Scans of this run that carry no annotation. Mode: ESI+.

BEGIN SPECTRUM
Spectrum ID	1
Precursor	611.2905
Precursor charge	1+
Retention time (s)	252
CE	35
# Peak m/z	Height (%)
449.208	100.0
398.205	88.9
448.225	37.7
397.175	37.5
578.252	26.7
450.204	19.5
399.245	17.8
195.150	13.0
437.151	11.7
579.238	9.0
366.228	8.8
369.187	8.5
436.232	6.2
368.175	6.0
END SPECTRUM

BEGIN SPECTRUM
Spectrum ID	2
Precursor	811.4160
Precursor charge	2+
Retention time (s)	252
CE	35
# Peak m/z	Height (%)
736.712	100.0
680.267	52.6
737.459	27.1
681.014	23.1
788.540	20.9
1165.552	20.0
722.883	14.8
793.633	12.2
666.301	11.6
1164.539	9.3
723.627	6.0
1065.500	5.7
666.990	5.6
1222.647	5.3
END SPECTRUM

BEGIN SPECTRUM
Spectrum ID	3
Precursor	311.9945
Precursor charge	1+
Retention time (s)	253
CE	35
# Peak m/z	Height (%)
283.973	100.0
246.042	58.8
270.031	52.6
248.074	25.9
204.053	21.5
247.092	12.8
206.132	8.2
282.918	7.5
249.115	5.5
211.111	5.1
176.994	4.7
269.225	4.7
210.073	3.3
242.046	3.3
END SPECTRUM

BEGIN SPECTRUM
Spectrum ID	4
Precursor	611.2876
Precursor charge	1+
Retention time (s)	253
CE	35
# Peak m/z	Height (%)
449.248	100.0
398.295	94.8
397.330	49.4
448.278	43.4
578.283	34.0
450.225	17.5
399.285	14.7
195.161	14.4
437.231	12.9
366.236	11.8
369.211	10.3
436.200	8.3
579.364	7.8
196.196	6.4
END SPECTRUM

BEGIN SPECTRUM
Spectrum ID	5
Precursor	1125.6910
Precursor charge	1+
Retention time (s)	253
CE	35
# Peak m/z	Height (%)
1066.540	100.0
1067.601	77.1
1106.645	22.2
1107.666	20.1
995.610	7.1
996.610	4.5
1096.678	3.8
1038.531	3.5
END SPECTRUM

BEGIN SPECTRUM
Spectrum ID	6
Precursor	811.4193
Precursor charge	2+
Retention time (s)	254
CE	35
# Peak m/z	Height (%)
736.707	100.0
680.134	43.5
737.536	17.6
788.744	14.6
666.153	12.6
1164.626	11.5
1165.625	11.4
680.959	11.3
723.053	9.1
794.054	7.2
1222.517	7.2
793.288	5.8
1221.588	5.8
787.867	5.7
END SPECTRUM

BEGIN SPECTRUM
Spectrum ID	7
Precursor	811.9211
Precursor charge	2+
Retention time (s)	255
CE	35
# Peak m/z	Height (%)
737.542	100.0
736.737	66.4
680.181	33.9
680.798	30.4
788.753	24.2
1165.634	16.5
1166.557	14.2
794.033	14.0
723.503	12.3
666.130	11.1
681.483	9.8
722.795	9.3
802.521	9.2
667.015	8.8
END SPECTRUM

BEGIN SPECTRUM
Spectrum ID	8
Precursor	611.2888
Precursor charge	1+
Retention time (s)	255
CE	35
# Peak m/z	Height (%)
449.230	100.0
398.281	94.3
397.259	40.7
448.198	39.7
578.296	26.1
450.226	24.7
399.304	22.2
437.127	13.8
195.089	13.6
579.244	12.6
366.247	11.9
369.246	9.4
436.199	7.8
196.141	7.5
END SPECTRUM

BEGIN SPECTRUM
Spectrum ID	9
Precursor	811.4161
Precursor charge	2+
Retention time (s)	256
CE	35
# Peak m/z	Height (%)
736.594	100.0
680.060	48.8
737.440	18.2
1164.537	16.3
788.549	15.1
722.670	12.5
680.969	12.2
666.036	12.1
1165.664	12.0
801.786	8.6
787.831	7.5
1221.576	7.3
1065.468	7.0
1222.583	6.6
END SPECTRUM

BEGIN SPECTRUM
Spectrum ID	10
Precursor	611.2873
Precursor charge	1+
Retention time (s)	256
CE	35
# Peak m/z	Height (%)
449.229	100.0
398.237	83.8
448.234	42.4
397.245	38.2
578.232	29.2
450.193	18.1
399.196	14.4
195.152	12.6
437.255	11.7
366.232	10.8
369.187	8.7
436.354	7.9
579.262	7.5
196.163	5.8
END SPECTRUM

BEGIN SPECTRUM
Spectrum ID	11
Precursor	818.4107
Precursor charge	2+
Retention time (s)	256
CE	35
# Peak m/z	Height (%)
786.609	100.0
736.487	74.5
1164.525	45.0
777.748	44.1
679.743	40.9
680.385	24.9
1065.433	24.6
778.424	22.5
666.039	22.4
1165.487	19.2
722.566	15.5
1221.622	13.4
800.717	11.9
1222.680	10.4
END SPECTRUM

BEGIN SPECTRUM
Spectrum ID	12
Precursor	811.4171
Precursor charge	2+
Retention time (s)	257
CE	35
# Peak m/z	Height (%)
736.691	100.0
680.108	43.0
737.440	22.6
788.599	16.0
1165.533	14.3
680.910	11.5
666.114	11.3
723.193	10.4
1164.505	8.3
1222.616	6.9
794.068	6.8
793.161	6.1
1065.475	5.8
1066.481	5.5
END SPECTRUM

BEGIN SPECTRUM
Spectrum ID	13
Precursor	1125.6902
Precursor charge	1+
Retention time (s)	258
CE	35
# Peak m/z	Height (%)
1067.641	100.0
1066.714	69.5
1107.637	27.9
1106.621	12.6
1065.992	10.8
996.611	7.2
995.512	5.4
1097.649	4.0
1039.740	4.0
END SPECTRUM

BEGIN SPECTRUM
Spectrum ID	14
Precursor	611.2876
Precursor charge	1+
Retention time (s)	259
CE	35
# Peak m/z	Height (%)
449.246	100.0
450.275	79.4
398.265	73.9
399.230	65.5
397.234	39.5
448.222	35.0
579.345	29.6
578.323	13.1
437.242	12.7
195.094	12.2
366.137	9.9
367.161	9.1
196.110	8.9
438.220	8.8
END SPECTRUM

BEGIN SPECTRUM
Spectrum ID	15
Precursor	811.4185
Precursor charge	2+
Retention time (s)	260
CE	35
# Peak m/z	Height (%)
736.627	100.0
680.091	50.3
737.449	19.6
788.135	16.0
1164.484	15.9
666.156	14.1
1165.495	10.5
680.971	10.2
722.656	9.9
793.113	7.1
1065.511	6.8
794.035	6.0
1222.542	5.6
1221.562	5.6
END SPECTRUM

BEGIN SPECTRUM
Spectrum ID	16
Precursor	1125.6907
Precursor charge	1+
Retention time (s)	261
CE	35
# Peak m/z	Height (%)
1067.604	100.0
1066.584	66.1
1107.623	25.0
1106.603	16.0
996.622	6.3
995.639	5.5
1039.594	4.1
1097.629	3.6
END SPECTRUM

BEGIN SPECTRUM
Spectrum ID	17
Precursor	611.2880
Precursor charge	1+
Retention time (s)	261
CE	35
# Peak m/z	Height (%)
449.231	100.0
398.255	92.7
448.239	42.0
397.256	38.4
578.319	26.9
450.204	17.7
437.167	13.6
195.146	13.0
399.273	13.0
366.248	11.0
369.205	10.5
436.206	7.6
579.292	5.8
196.152	5.8
END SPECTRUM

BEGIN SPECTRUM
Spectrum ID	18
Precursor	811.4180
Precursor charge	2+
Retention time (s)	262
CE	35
# Peak m/z	Height (%)
736.606	100.0
680.098	46.0
737.456	19.5
1164.535	14.7
788.510	14.7
1165.554	11.7
681.017	10.8
787.835	9.7
666.528	8.7
723.068	8.0
722.410	7.6
793.242	6.8
1221.499	6.6
801.692	6.6
END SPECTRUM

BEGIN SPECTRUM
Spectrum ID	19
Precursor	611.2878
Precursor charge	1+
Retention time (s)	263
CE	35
# Peak m/z	Height (%)
449.238	100.0
398.214	89.2
448.237	43.0
397.243	42.1
578.207	27.8
450.177	18.9
399.253	17.1
195.092	13.5
437.193	13.1
366.226	11.1
436.226	8.2
369.221	6.8
196.080	6.7
579.246	6.0
END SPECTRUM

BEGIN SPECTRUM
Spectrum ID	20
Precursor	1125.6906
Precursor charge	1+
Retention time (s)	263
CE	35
# Peak m/z	Height (%)
1066.564	100.0
1067.617	93.0
1107.657	23.6
1106.661	22.3
996.674	6.5
995.608	6.4
1097.757	3.8
1038.831	3.6
1096.655	3.3
1039.649	3.2
END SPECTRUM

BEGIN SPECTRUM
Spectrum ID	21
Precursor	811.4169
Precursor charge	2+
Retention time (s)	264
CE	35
# Peak m/z	Height (%)
736.625	100.0
680.506	31.8
679.819	24.4
737.452	19.4
1164.567	17.0
788.545	15.3
666.113	12.8
722.660	11.8
1165.559	10.7
787.799	7.5
1065.467	7.2
1221.565	6.1
793.187	5.9
794.021	5.3
END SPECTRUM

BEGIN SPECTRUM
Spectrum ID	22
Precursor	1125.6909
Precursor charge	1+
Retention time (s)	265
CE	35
# Peak m/z	Height (%)
1066.623	100.0
1067.632	70.8
1106.637	21.9
1107.670	19.7
995.584	7.4
996.602	5.4
1038.609	3.4
1096.709	3.3
END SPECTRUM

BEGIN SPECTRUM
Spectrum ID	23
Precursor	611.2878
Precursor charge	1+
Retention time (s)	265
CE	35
# Peak m/z	Height (%)
449.189	100.0
398.197	80.5
397.191	40.9
448.205	40.0
578.221	23.8
450.203	23.2
399.248	18.7
195.116	13.6
437.132	13.6
366.248	10.9
579.372	9.7
369.179	8.5
436.164	6.6
365.275	6.4
END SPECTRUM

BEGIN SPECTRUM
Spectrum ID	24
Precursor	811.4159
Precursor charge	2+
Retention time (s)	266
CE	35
# Peak m/z	Height (%)
736.609	100.0
680.109	43.4
737.501	22.5
788.170	14.2
1164.510	13.6
722.691	13.1
681.009	11.6
666.134	11.6
1165.488	11.5
1065.444	6.3
793.519	6.2
728.214	6.0
801.687	5.8
1221.584	5.6
END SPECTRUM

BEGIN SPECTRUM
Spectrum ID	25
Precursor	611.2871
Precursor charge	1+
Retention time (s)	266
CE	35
# Peak m/z	Height (%)
449.269	100.0
398.325	93.1
448.311	43.4
397.335	41.8
578.253	32.7
450.255	15.9
399.271	13.3
195.151	12.8
437.220	12.7
366.260	11.9
369.235	9.0
436.203	6.9
368.274	6.2
579.333	6.1
END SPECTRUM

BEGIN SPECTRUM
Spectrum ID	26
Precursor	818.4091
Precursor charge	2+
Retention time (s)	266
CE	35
# Peak m/z	Height (%)
786.622	100.0
736.537	70.0
778.188	53.7
1164.488	51.1
679.822	37.1
1165.653	22.5
1065.489	21.3
680.527	20.7
722.680	19.9
665.961	17.4
744.813	16.8
801.395	14.0
1221.626	12.9
1066.597	11.1
END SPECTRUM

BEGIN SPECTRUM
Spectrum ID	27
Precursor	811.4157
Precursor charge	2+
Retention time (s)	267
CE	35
# Peak m/z	Height (%)
736.741	100.0
680.195	50.0
737.454	26.2
788.623	16.3
1165.586	14.6
722.760	14.5
666.195	12.8
680.836	9.9
794.068	9.0
1164.497	9.0
727.911	7.4
1222.553	6.8
1166.551	5.8
1066.447	5.7
END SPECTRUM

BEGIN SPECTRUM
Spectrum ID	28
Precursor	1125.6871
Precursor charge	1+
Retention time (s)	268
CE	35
# Peak m/z	Height (%)
1066.569	100.0
1067.637	70.1
1106.658	22.5
1107.654	17.3
995.653	6.7
996.641	4.7
1096.640	3.3
1097.720	3.0
END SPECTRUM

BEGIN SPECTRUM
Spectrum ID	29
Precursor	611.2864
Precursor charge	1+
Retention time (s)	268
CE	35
# Peak m/z	Height (%)
449.227	100.0
398.270	93.0
448.234	44.4
397.228	39.7
578.250	28.7
450.188	19.3
399.258	14.4
437.206	14.1
195.095	12.6
366.232	11.0
369.221	9.2
436.277	7.4
579.279	6.4
365.266	6.3
END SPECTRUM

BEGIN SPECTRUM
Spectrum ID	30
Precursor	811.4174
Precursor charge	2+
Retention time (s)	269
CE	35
# Peak m/z	Height (%)
736.637	100.0
680.055	46.7
737.488	20.6
1164.502	16.3
1165.492	13.6
788.533	13.1
666.109	11.8
680.940	11.5
723.012	9.8
793.733	8.5
787.783	7.8
802.024	6.8
1065.435	6.6
722.324	6.0
END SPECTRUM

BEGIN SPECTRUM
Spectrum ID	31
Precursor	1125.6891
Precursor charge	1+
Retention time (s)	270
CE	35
# Peak m/z	Height (%)
1067.609	100.0
1066.660	52.3
1107.651	23.1
1106.785	11.8
1065.958	8.4
996.705	6.2
995.578	4.3
1097.732	3.6
1039.663	3.2
1038.635	3.0
END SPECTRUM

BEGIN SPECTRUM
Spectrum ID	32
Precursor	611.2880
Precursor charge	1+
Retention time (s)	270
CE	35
# Peak m/z	Height (%)
449.249	100.0
398.269	76.7
450.239	38.9
448.212	36.9
397.223	36.7
399.348	30.7
578.288	22.8
579.297	14.7
195.193	13.3
437.166	12.1
366.249	9.1
369.265	8.0
436.188	7.6
196.181	6.9
END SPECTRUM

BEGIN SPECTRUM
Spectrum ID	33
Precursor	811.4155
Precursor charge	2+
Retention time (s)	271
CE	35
# Peak m/z	Height (%)
736.575	100.0
680.475	27.0
679.844	25.4
1164.566	14.5
737.381	13.8
666.153	12.6
722.690	12.5
788.536	11.2
1165.575	10.0
787.813	8.7
793.209	7.2
1221.508	6.3
1065.424	5.9
1222.552	4.7
END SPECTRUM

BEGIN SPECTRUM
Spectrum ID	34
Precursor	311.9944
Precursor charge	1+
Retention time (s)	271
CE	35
# Peak m/z	Height (%)
283.998	100.0
246.014	63.8
269.900	58.8
248.088	29.6
204.038	19.9
247.133	17.1
283.110	12.8
206.017	10.3
211.143	6.3
249.117	6.2
176.981	6.1
210.068	5.3
209.117	3.6
END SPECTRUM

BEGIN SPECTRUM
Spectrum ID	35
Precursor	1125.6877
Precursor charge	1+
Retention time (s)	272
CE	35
# Peak m/z	Height (%)
1067.629	100.0
1066.599	46.4
1107.680	24.3
1106.750	9.9
996.668	7.5
1097.717	4.3
995.605	4.0
1039.671	3.2
END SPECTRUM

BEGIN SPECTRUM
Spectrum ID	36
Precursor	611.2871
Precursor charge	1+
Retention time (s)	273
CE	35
# Peak m/z	Height (%)
449.275	100.0
398.279	91.5
448.279	42.3
397.287	36.7
578.239	29.9
450.327	16.3
399.275	14.1
437.184	13.7
195.083	12.7
366.224	10.7
579.234	8.4
369.226	8.3
436.226	8.2
365.271	6.6
END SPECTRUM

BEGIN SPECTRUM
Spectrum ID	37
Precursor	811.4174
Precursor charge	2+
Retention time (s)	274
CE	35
# Peak m/z	Height (%)
736.998	100.0
736.293	78.8
680.068	76.6
788.093	25.5
1164.515	22.0
1165.546	17.7
722.620	17.4
666.521	14.2
680.981	13.9
1065.454	12.7
665.824	10.9
793.229	10.5
1221.589	9.0
1066.459	7.7
END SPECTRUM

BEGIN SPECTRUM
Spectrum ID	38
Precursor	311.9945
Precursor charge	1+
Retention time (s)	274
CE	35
# Peak m/z	Height (%)
283.997	100.0
246.071	57.9
270.046	48.2
248.115	27.5
204.097	19.2
247.064	12.9
283.132	9.7
206.085	8.4
177.033	6.1
210.060	4.9
245.263	4.1
211.195	3.9
269.170	3.7
242.133	3.2
END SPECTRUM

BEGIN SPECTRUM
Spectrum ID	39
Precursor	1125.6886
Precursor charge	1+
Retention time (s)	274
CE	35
# Peak m/z	Height (%)
1067.669	100.0
1066.810	83.0
1107.670	29.2
1106.647	14.0
995.542	7.0
1065.836	6.8
996.611	5.9
1097.617	5.2
1039.685	4.6
END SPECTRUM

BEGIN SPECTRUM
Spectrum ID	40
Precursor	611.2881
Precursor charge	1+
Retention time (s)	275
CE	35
# Peak m/z	Height (%)
449.251	100.0
398.208	82.5
397.187	42.2
448.264	42.1
578.258	26.0
450.293	26.0
399.266	19.6
437.197	15.4
195.074	12.7
366.312	10.6
369.263	8.4
436.262	8.4
579.205	7.4
196.139	7.0
END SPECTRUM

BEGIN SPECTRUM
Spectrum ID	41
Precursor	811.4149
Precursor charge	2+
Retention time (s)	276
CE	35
# Peak m/z	Height (%)
736.981	100.0
736.289	43.9
680.383	37.3
679.763	24.1
788.149	22.6
1164.539	18.2
722.680	15.2
1165.559	14.6
666.080	14.5
681.045	9.0
794.052	8.9
793.152	8.8
788.953	8.6
1065.450	8.0
END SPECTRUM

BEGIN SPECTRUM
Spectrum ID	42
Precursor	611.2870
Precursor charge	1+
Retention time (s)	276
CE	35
# Peak m/z	Height (%)
449.219	100.0
398.254	93.7
448.215	40.4
397.264	38.3
578.202	27.8
450.309	26.5
399.300	16.5
437.141	14.4
195.113	13.8
366.212	11.1
369.271	8.8
579.373	8.5
436.181	7.4
368.264	6.7
END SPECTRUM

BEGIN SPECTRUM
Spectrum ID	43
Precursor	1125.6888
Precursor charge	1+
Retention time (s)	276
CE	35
# Peak m/z	Height (%)
1067.671	100.0
1066.812	72.7
1107.667	29.8
1066.011	13.3
1106.634	12.9
996.558	8.1
995.601	6.7
1097.733	4.8
END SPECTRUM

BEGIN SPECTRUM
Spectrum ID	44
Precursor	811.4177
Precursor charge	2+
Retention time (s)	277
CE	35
# Peak m/z	Height (%)
736.410	100.0
737.019	80.6
680.074	75.9
1164.475	24.6
722.700	20.6
788.562	19.1
666.058	18.0
787.861	16.0
1165.550	14.6
680.970	12.3
793.206	12.2
1065.459	11.7
1221.570	10.3
794.064	7.1
END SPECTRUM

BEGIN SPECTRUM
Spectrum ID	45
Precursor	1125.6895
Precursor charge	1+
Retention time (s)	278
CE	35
# Peak m/z	Height (%)
1067.634	100.0
1066.598	59.1
1107.641	26.6
1106.649	12.1
996.692	5.3
995.693	5.0
1097.648	3.4
1039.609	3.2
END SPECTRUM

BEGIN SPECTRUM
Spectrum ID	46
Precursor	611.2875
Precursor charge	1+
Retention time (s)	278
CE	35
# Peak m/z	Height (%)
449.198	100.0
398.250	94.3
448.205	42.5
397.230	41.4
578.243	29.5
450.208	19.5
399.280	15.6
437.196	13.9
195.140	12.1
366.264	11.6
369.250	10.2
579.200	8.1
436.205	8.1
236.226	6.8
END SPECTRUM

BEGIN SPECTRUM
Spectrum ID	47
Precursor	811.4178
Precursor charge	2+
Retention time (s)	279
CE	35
# Peak m/z	Height (%)
736.702	100.0
680.219	53.8
737.464	28.4
788.276	24.2
1165.558	16.3
722.744	15.4
1164.491	12.8
666.504	11.9
680.992	11.6
1222.642	9.0
793.415	8.8
788.896	7.2
665.787	7.1
1066.493	7.1
END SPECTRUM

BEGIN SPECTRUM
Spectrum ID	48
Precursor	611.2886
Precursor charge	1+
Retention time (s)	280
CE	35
# Peak m/z	Height (%)
450.191	100.0
399.296	80.5
449.278	71.0
398.279	56.0
397.263	33.3
579.265	33.1
448.276	23.1
438.231	13.3
195.086	11.6
367.286	11.4
366.219	9.3
370.309	8.9
196.111	8.4
437.201	7.4
END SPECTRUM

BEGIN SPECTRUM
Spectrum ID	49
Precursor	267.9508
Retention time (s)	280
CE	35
# Peak m/z	Height (%)
239.948	100.0
203.957	28.9
202.009	15.6
166.029	7.2
176.078	4.2
225.036	3.8
END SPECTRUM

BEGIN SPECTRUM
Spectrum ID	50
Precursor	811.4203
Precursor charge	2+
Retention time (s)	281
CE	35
# Peak m/z	Height (%)
736.603	100.0
680.104	53.2
737.454	21.2
788.176	14.9
1164.545	14.6
1165.523	13.3
722.690	11.5
680.987	9.7
793.387	8.2
666.573	6.5
1222.523	5.7
1065.451	5.3
665.887	5.0
788.947	5.0
END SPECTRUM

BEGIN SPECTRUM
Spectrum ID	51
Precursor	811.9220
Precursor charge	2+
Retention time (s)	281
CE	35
# Peak m/z	Height (%)
736.763	100.0
680.262	47.0
737.562	47.0
788.570	26.9
680.991	20.9
666.501	17.1
723.040	16.5
1165.575	16.2
1164.582	9.7
793.672	8.6
1166.573	8.0
1066.470	7.8
728.117	6.8
802.649	6.7
END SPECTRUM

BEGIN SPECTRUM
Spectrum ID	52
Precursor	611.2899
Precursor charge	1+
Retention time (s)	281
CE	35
# Peak m/z	Height (%)
449.209	100.0
398.262	94.1
397.243	42.7
448.210	42.5
578.214	28.8
450.245	18.4
399.256	16.5
195.095	15.2
437.137	14.8
366.211	12.0
369.243	9.7
196.077	7.6
579.258	7.4
436.184	7.0
END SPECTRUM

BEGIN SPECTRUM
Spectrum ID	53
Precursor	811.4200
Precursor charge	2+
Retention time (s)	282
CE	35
# Peak m/z	Height (%)
736.783	100.0
680.349	71.2
737.670	30.9
722.946	18.0
788.366	15.3
1165.589	13.8
666.208	12.6
1164.703	9.8
793.670	8.9
1066.458	8.2
789.089	6.4
1222.603	6.1
1166.612	5.4
802.169	4.8
END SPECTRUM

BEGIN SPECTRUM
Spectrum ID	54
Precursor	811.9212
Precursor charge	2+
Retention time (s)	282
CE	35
# Peak m/z	Height (%)
737.351	100.0
680.880	55.4
736.590	51.7
788.968	27.2
680.084	27.1
738.094	24.6
1166.590	20.1
1165.593	16.7
723.592	15.4
666.815	14.5
1066.432	12.4
794.595	11.8
1164.496	8.6
666.132	8.3
END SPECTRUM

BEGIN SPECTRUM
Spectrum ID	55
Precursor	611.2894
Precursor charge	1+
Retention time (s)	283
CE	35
# Peak m/z	Height (%)
449.198	100.0
398.246	94.8
397.252	47.5
448.200	42.8
450.266	32.2
578.241	30.6
399.213	27.4
437.209	14.9
195.121	13.3
579.317	12.5
366.192	12.2
369.196	9.6
196.209	7.4
436.187	7.4
END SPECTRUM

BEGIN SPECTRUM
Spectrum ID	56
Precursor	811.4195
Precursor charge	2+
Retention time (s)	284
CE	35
# Peak m/z	Height (%)
736.660	100.0
680.142	59.7
737.417	40.1
788.226	18.0
1165.573	16.2
666.092	15.6
680.938	12.7
1164.515	12.6
723.138	12.2
793.317	10.1
1066.494	7.5
788.890	7.1
1065.497	6.4
1222.522	5.7
END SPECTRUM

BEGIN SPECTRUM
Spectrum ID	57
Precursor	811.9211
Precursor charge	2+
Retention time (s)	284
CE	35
# Peak m/z	Height (%)
736.981	100.0
680.208	32.3
680.986	20.4
1165.554	13.0
788.357	11.9
789.029	9.9
722.786	9.0
666.225	8.7
737.916	8.5
793.689	7.7
1164.498	6.6
728.056	6.5
1222.527	6.2
802.250	6.0
END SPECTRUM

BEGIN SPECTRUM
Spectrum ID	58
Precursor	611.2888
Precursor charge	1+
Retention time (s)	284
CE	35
# Peak m/z	Height (%)
449.231	100.0
398.259	98.1
397.275	40.7
448.266	39.9
578.231	32.3
450.182	18.6
399.291	14.8
437.227	14.5
195.118	13.8
366.225	10.8
369.242	9.5
579.344	7.2
436.239	6.9
236.253	6.7
END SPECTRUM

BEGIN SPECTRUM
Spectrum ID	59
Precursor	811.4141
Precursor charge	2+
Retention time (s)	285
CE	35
# Peak m/z	Height (%)
736.631	100.0
680.492	39.5
679.887	22.7
737.487	19.9
788.083	17.6
1164.605	12.4
1165.562	11.7
666.202	9.7
793.676	9.4
723.062	9.3
1222.552	7.2
1066.555	6.2
1065.480	6.1
722.403	5.5
END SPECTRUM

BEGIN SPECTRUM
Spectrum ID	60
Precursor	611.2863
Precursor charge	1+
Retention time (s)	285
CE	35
# Peak m/z	Height (%)
449.231	100.0
398.286	95.8
397.263	42.3
448.222	40.2
450.217	27.9
578.294	27.4
399.245	27.3
195.095	14.5
437.161	13.4
366.255	12.7
579.278	11.0
436.277	11.0
369.247	9.9
236.150	7.2
END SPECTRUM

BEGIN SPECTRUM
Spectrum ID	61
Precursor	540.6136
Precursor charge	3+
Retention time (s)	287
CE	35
# Peak m/z	Height (%)
523.146	100.0
440.464	63.6
418.580	43.9
475.295	43.4
380.182	38.1
511.065	34.5
524.832	29.4
582.186	25.1
829.598	23.8
497.793	22.4
553.407	22.0
476.861	18.5
505.951	17.8
446.087	16.0
END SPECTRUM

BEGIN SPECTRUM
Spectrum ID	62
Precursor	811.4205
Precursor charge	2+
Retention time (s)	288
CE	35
# Peak m/z	Height (%)
736.761	100.0
680.253	49.2
737.489	29.2
788.292	18.0
1165.529	17.8
723.076	15.2
681.004	13.2
1164.538	8.6
788.924	8.2
666.389	7.9
667.070	7.3
1066.604	6.9
728.115	6.3
1166.508	5.8
END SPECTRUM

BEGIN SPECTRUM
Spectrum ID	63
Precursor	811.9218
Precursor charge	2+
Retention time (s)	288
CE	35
# Peak m/z	Height (%)
736.797	100.0
737.512	53.2
680.220	43.6
681.052	22.8
788.546	22.5
1165.523	20.4
723.037	18.7
666.379	12.3
1222.559	9.1
794.062	8.0
802.497	7.9
1066.481	7.7
1166.537	7.4
1164.499	6.9
END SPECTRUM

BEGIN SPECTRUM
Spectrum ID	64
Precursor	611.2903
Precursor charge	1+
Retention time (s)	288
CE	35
# Peak m/z	Height (%)
449.222	100.0
398.222	90.4
448.235	42.3
397.223	39.7
578.283	32.4
450.186	20.7
399.312	17.9
437.213	14.5
195.141	12.9
366.256	12.4
369.135	10.2
579.284	8.8
436.213	6.7
368.214	5.9
END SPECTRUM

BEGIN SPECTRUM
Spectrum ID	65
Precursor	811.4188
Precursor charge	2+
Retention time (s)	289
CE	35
# Peak m/z	Height (%)
736.630	100.0
680.103	47.9
737.451	24.5
788.672	17.9
722.990	12.8
1165.622	11.9
680.870	11.9
1164.479	11.6
666.479	9.7
793.197	7.8
1222.581	6.4
1065.474	6.0
1066.419	6.0
665.806	5.7
END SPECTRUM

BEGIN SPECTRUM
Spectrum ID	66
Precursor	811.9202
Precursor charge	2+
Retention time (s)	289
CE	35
# Peak m/z	Height (%)
736.765	100.0
680.213	47.6
737.506	42.6
788.569	26.2
681.085	21.6
1165.561	18.0
666.240	12.1
1222.518	8.7
722.870	8.6
802.200	8.4
1166.548	8.2
794.096	7.7
1164.541	6.6
667.006	6.1
END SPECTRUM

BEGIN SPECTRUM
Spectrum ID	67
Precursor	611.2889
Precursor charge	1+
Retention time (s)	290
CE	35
# Peak m/z	Height (%)
449.272	100.0
398.296	98.2
397.302	43.5
448.277	39.5
578.285	30.3
450.340	16.0
399.265	13.9
195.110	13.1
437.191	12.8
366.225	11.8
369.186	10.9
436.222	7.1
579.361	6.8
365.284	6.2
END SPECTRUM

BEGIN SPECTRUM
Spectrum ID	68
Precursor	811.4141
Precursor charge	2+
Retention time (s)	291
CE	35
# Peak m/z	Height (%)
736.587	100.0
680.541	29.8
679.817	27.4
788.142	17.9
1164.538	16.1
666.090	11.8
722.662	10.4
737.469	10.2
1165.569	10.1
1065.484	6.9
1221.603	6.4
793.272	5.0
1222.548	4.5
994.372	4.4
END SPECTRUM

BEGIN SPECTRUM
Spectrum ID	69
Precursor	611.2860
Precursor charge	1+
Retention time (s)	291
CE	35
# Peak m/z	Height (%)
449.201	100.0
398.243	98.1
448.211	44.1
397.254	41.7
578.245	33.4
450.193	17.8
399.316	14.5
195.127	14.0
437.156	13.6
366.259	13.0
369.260	9.5
368.326	7.1
579.276	6.7
436.173	6.5
END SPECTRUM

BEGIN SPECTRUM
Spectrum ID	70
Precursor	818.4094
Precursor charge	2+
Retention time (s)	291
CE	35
# Peak m/z	Height (%)
786.657	100.0
778.094	40.0
680.003	39.1
1164.462	34.9
736.331	34.0
736.951	27.4
1065.501	17.8
1165.566	16.4
666.127	15.9
801.058	14.4
994.557	13.8
722.592	12.4
1221.464	11.6
688.493	6.7
END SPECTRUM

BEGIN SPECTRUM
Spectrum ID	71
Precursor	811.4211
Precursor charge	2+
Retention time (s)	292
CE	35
# Peak m/z	Height (%)
736.856	100.0
680.210	28.0
788.491	18.7
680.904	16.5
1164.760	10.7
1165.699	10.1
722.733	8.9
737.967	8.4
1166.654	7.0
666.259	7.0
1222.546	6.1
793.892	5.0
1066.494	5.0
727.620	4.6
END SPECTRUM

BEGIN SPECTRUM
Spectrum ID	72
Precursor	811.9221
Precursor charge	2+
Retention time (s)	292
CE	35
# Peak m/z	Height (%)
736.783	100.0
737.518	47.3
680.214	44.7
788.581	25.8
680.958	23.9
1165.577	15.9
666.231	12.1
722.778	11.7
1164.675	9.7
802.338	8.6
1222.574	8.2
1166.601	7.6
794.146	6.6
723.523	6.2
END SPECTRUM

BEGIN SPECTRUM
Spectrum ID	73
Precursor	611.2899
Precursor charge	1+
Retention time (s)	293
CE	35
# Peak m/z	Height (%)
449.213	100.0
398.287	96.1
397.293	45.3
448.206	42.7
578.323	32.8
450.191	21.3
399.354	17.5
195.151	15.2
437.203	14.0
366.248	13.9
369.220	9.8
579.270	7.9
436.211	7.1
368.241	6.5
END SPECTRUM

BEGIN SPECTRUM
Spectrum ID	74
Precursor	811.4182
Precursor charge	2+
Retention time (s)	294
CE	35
# Peak m/z	Height (%)
736.700	100.0
680.469	32.0
679.857	20.8
737.573	17.1
788.669	13.5
1164.539	12.0
666.150	11.4
1165.594	11.2
722.643	9.4
787.935	7.5
794.002	6.8
1221.583	5.8
1222.593	5.8
793.218	5.6
END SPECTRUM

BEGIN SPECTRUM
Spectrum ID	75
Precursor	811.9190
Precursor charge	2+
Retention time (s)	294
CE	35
# Peak m/z	Height (%)
737.214	100.0
680.902	37.3
680.187	28.4
738.035	19.8
788.779	16.1
1166.556	12.5
794.172	12.4
736.384	11.3
723.341	11.3
1165.506	9.7
667.018	7.9
666.297	6.5
1066.502	5.7
1067.630	5.5
END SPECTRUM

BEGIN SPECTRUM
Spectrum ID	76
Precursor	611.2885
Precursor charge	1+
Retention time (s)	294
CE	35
# Peak m/z	Height (%)
449.248	100.0
398.311	84.1
397.311	42.3
448.233	42.1
450.201	29.8
399.256	23.9
578.300	22.2
366.242	12.2
437.134	12.1
195.123	12.0
579.322	10.1
369.218	9.6
436.166	7.8
196.105	6.1
END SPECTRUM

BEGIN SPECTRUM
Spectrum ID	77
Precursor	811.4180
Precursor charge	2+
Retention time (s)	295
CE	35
# Peak m/z	Height (%)
736.999	100.0
736.336	54.2
680.541	43.5
679.780	29.3
788.166	21.9
1164.587	18.9
1165.583	18.0
722.685	17.2
666.176	15.7
1065.584	8.8
794.007	8.1
793.155	7.7
1221.573	7.3
788.996	7.1
END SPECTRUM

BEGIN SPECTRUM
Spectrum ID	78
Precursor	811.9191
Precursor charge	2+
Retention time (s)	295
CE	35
# Peak m/z	Height (%)
736.810	100.0
737.506	49.8
680.275	47.4
788.607	28.3
681.015	19.9
1165.603	19.3
666.227	11.3
723.181	11.2
793.701	8.6
1164.479	8.1
802.102	7.8
1166.645	7.7
1222.626	7.3
1066.479	6.3
END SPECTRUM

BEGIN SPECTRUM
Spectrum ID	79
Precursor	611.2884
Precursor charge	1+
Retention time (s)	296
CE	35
# Peak m/z	Height (%)
449.215	100.0
398.273	93.3
397.294	46.4
448.231	42.9
578.230	29.8
450.218	24.0
399.282	16.3
195.129	14.1
437.313	13.5
366.220	11.4
369.259	8.9
579.201	8.5
436.255	7.8
365.273	6.3
END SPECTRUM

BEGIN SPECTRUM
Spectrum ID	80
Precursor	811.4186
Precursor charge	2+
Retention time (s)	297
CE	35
# Peak m/z	Height (%)
736.610	100.0
680.500	38.5
679.836	26.4
737.457	20.4
1164.570	15.4
788.509	13.5
722.601	12.4
1165.540	12.3
666.126	12.2
787.799	9.5
1065.400	7.0
1221.562	6.1
793.485	6.0
801.693	5.6
END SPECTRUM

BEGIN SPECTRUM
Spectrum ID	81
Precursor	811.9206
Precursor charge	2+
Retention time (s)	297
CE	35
# Peak m/z	Height (%)
736.747	100.0
737.459	89.2
680.257	58.6
681.033	37.3
788.596	33.7
1165.569	24.6
723.128	20.7
1166.637	13.6
793.715	12.6
666.215	11.6
1066.441	10.9
1222.482	9.8
667.038	9.4
802.532	9.1
END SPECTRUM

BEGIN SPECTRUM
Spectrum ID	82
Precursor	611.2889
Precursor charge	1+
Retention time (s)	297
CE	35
# Peak m/z	Height (%)
449.212	100.0
398.221	92.8
448.256	47.4
397.206	43.3
578.242	28.4
450.311	17.3
399.207	17.2
195.096	13.8
437.244	11.0
366.220	9.6
579.246	8.4
369.224	8.3
436.234	6.3
196.143	5.8
END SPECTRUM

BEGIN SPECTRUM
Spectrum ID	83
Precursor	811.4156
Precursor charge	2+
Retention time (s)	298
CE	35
# Peak m/z	Height (%)
736.662	100.0
680.175	45.6
737.469	29.6
788.258	16.6
1165.566	14.2
723.054	10.6
680.935	10.2
666.194	10.0
1164.519	9.5
788.931	6.8
1222.575	6.1
1066.437	6.0
793.327	5.3
1166.585	4.8
END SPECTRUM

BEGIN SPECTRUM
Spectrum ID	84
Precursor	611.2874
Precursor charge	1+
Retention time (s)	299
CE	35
# Peak m/z	Height (%)
449.221	100.0
398.270	89.7
397.261	41.2
448.215	38.4
450.233	29.6
578.251	26.5
399.315	23.6
195.104	15.4
366.284	13.0
437.199	11.9
579.313	11.7
369.213	9.0
436.296	8.2
365.259	6.0
END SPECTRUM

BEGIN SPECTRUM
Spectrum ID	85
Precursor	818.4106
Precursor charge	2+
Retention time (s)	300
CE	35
# Peak m/z	Height (%)
786.594	100.0
679.942	50.7
736.326	44.7
1164.479	42.3
778.217	34.8
736.950	23.9
801.023	20.0
1165.621	19.8
1065.460	18.8
1221.555	14.9
777.561	12.5
994.397	11.7
744.181	11.1
1358.642	10.0
END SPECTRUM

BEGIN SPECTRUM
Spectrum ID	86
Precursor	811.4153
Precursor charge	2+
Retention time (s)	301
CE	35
# Peak m/z	Height (%)
736.689	100.0
680.174	47.1
737.361	39.9
788.543	29.4
680.991	19.8
666.317	18.7
1165.545	17.5
1164.657	15.6
722.815	12.6
1222.561	10.1
793.963	9.1
1066.520	9.1
1166.734	6.2
995.400	5.5
END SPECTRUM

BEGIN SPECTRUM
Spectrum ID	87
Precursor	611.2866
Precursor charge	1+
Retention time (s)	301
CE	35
# Peak m/z	Height (%)
449.220	100.0
450.222	87.7
398.295	86.1
399.286	66.0
397.270	44.7
448.227	40.4
579.262	32.0
195.083	15.5
366.244	15.1
578.299	15.0
437.153	13.5
369.194	11.7
196.095	11.5
438.194	11.3
END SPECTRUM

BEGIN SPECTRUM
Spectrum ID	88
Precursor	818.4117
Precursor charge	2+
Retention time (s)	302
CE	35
# Peak m/z	Height (%)
786.616	100.0
679.991	55.7
736.982	51.9
778.036	51.1
736.310	38.7
1164.590	37.5
1165.550	22.1
801.167	21.6
665.944	17.4
744.585	16.7
787.468	14.0
1065.488	14.0
1221.510	13.4
801.997	10.4
END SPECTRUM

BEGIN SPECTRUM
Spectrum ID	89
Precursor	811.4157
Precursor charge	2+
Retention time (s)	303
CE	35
# Peak m/z	Height (%)
736.675	100.0
680.176	45.2
737.464	25.9
1165.522	15.6
681.010	14.8
788.232	14.0
666.176	13.0
1164.565	12.2
722.721	11.7
793.578	7.2
1066.571	6.0
1222.564	6.0
1065.491	5.7
801.644	5.1
END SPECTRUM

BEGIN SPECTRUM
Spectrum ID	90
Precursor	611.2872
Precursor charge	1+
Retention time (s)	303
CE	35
# Peak m/z	Height (%)
449.231	100.0
398.239	86.1
397.256	39.4
448.237	38.0
450.188	31.1
399.227	25.6
578.268	23.7
437.256	12.9
195.104	12.2
366.244	12.1
579.280	11.7
369.220	9.6
196.094	7.3
436.256	6.6
END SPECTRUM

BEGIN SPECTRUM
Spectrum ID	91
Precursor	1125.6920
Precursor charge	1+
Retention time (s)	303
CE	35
# Peak m/z	Height (%)
1066.630	100.0
1067.595	93.7
1106.624	26.8
1107.661	24.9
1065.955	16.8
995.601	8.6
996.576	6.7
1039.608	4.1
1038.622	3.7
1096.677	3.5
1097.700	3.2
END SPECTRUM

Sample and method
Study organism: Brassica oleracea var. capitata
MS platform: LTQ-FT (Thermo Fisher Scientific)
Sample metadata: cultivar: Hatukoi; tissue: leaf; organism: Brassica oleracea var. capitata
Data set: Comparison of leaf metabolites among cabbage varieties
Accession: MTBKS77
